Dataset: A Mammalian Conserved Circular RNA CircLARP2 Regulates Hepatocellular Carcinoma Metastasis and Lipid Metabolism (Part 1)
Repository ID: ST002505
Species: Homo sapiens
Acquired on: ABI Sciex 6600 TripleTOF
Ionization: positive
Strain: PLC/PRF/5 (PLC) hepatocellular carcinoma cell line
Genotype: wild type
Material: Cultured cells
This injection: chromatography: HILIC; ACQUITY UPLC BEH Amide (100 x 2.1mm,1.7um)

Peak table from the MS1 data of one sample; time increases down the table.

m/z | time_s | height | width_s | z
983.839 | 1112 | 5.6e6 | 6 | 1
1241.020 | 1112 | 4.6e6 | 4 | 1
906.885 | 1112 | 4.5e6 | 6 | 1
1032.983 | 1112 | 4.1e6 | 9 | 1
1067.974 | 1112 | 2.4e6 | 10 | -
738.711 | 1112 | 2.0e6 | 4 | -
607.601 | 1113 | 4.1e6 | 7 | 1
743.665 | 1113 | 4.1e6 | 5 | 1
911.839 | 1113 | 2.0e6 | 7 | 1
729.676 | 1114 | 2.3e6 | 5 | 1
1028.957 | 1114 | 1.9e7 | 6 | 1
1056.986 | 1114 | 4.1e6 | 6 | 1
1033.913 | 1114 | 2.5e6 | 5 | 1
923.837 | 1114 | 2.4e6 | 3 | -
1054.974 | 1114 | 2.1e6 | 6 | 1
1007.896 | 1115 | 8.5e6 | 5 | 1
951.869 | 1115 | 8.1e6 | 5 | 1
972.931 | 1115 | 7.0e6 | 6 | 1
981.881 | 1115 | 5.7e6 | 5 | 1
591.534 | 1115 | 2.3e6 | 7 | 1
617.549 | 1115 | 1.9e6 | 7 | -
673.648 | 1116 | 1.6e7 | 5 | 1
703.659 | 1116 | 1.0e7 | 6 | 1
974.947 | 1116 | 7.1e6 | 5 | 1
677.646 | 1116 | 3.9e6 | 4 | 1
929.888 | 1116 | 3.3e6 | 4 | 1
1022.945 | 1116 | 2.1e6 | 10 | -
946.915 | 1117 | 2.7e7 | 5 | 1
783.697 | 1117 | 2.2e7 | 5 | 1
537.523 | 1117 | 1.1e7 | 5 | 1
563.539 | 1117 | 1.1e7 | 6 | 1
950.908 | 1117 | 1.0e7 | 5 | 1
925.854 | 1117 | 8.9e6 | 5 | 1
1539.452 | 1117 | 2.7e6 | 4 | -
256.263 | 1117 | 1.9e6 | 187 | -
1513.436 | 1118 | 2.6e7 | 4 | 1
565.554 | 1118 | 6.8e6 | 6 | 1
675.662 | 1118 | 6.4e6 | 5 | 1
1130.059 | 1118 | 5.0e6 | 4 | 1
903.872 | 1118 | 4.9e6 | 5 | 1
1540.455 | 1118 | 4.3e6 | 4 | 1
1518.388 | 1118 | 4.3e6 | 4 | 1
761.716 | 1118 | 3.0e6 | 5 | 1
338.341 | 1118 | 2.8e6 | 177 | -
806.773 | 1118 | 2.3e6 | 5 | 1
1078.950 | 1118 | 1.8e6 | 5 | -
1492.372 | 1118 | 1.4e7 | 5 | 1
257.226 | 1118 | 1.3e7 | 5 | 1
243.210 | 1118 | 1.2e7 | 5 | 1
287.273 | 1118 | 1.0e7 | 5 | 1
259.242 | 1118 | 9.1e6 | 5 | 1
894.883 | 1118 | 8.1e6 | 5 | 1
1071.001 | 1118 | 8.0e6 | 5 | 1
1068.987 | 1118 | 7.6e6 | 5 | 1
743.690 | 1118 | 6.8e6 | 6 | 1
273.257 | 1118 | 6.6e6 | 4 | 1
367.335 | 1118 | 5.4e6 | 7 | 1
247.241 | 1118 | 5.2e6 | 5 | -
233.226 | 1118 | 5.1e6 | 5 | -
1047.928 | 1118 | 5.0e6 | 6 | 1
203.179 | 1118 | 4.7e6 | 6 | 1
593.586 | 1118 | 4.4e6 | 5 | -
217.195 | 1118 | 4.2e6 | 5 | -
773.656 | 1118 | 4.0e6 | 5 | 1
219.210 | 1118 | 4.0e6 | 5 | 1
274.274 | 1118 | 3.9e6 | 202 | -
313.288 | 1118 | 3.7e6 | 6 | 1
1309.081 | 1118 | 3.3e6 | 5 | 1
1264.023 | 1118 | 3.2e6 | 5 | 1
1286.006 | 1118 | 3.0e6 | 6 | 1
261.257 | 1118 | 3.0e6 | 5 | 1
245.226 | 1118 | 2.9e6 | 5 | -
285.257 | 1118 | 2.8e6 | 5 | -
299.273 | 1118 | 2.6e6 | 5 | -
635.596 | 1118 | 2.4e6 | 12 | -
895.679 | 1118 | 2.4e6 | 5 | 1
899.838 | 1118 | 2.3e6 | 5 | 1
1079.953 | 1118 | 2.2e6 | 5 | -
677.620 | 1119 | 1.6e7 | 5 | 1
215.179 | 1119 | 1.0e7 | 5 | 1
229.195 | 1119 | 6.9e6 | 5 | 1
201.163 | 1119 | 5.9e6 | 5 | 1
735.700 | 1119 | 5.5e6 | 5 | 1
1470.394 | 1119 | 3.9e6 | 5 | 1
255.210 | 1119 | 2.3e6 | 5 | -
1365.145 | 1119 | 2.2e6 | 5 | 1
205.195 | 1119 | 2.2e6 | 5 | -
695.575 | 1119 | 2.0e6 | 6 | 1
738.698 | 1119 | 1.9e6 | 5 | -
327.304 | 1119 | 1.8e6 | 5 | -
621.560 | 1120 | 2.7e6 | 6 | 1
651.605 | 1121 | 1.3e7 | 5 | 1
1461.404 | 1121 | 1.1e7 | 5 | 1
950.887 | 1121 | 8.9e6 | 4 | 1
624.578 | 1121 | 6.1e6 | 6 | -
1101.049 | 1121 | 3.5e6 | 6 | 1
632.568 | 1121 | 2.4e6 | 8 | -
691.658 | 1122 | 2.2e7 | 5 | 1
1021.912 | 1122 | 1.9e7 | 6 | 1
856.789 | 1122 | 6.5e6 | 6 | 1
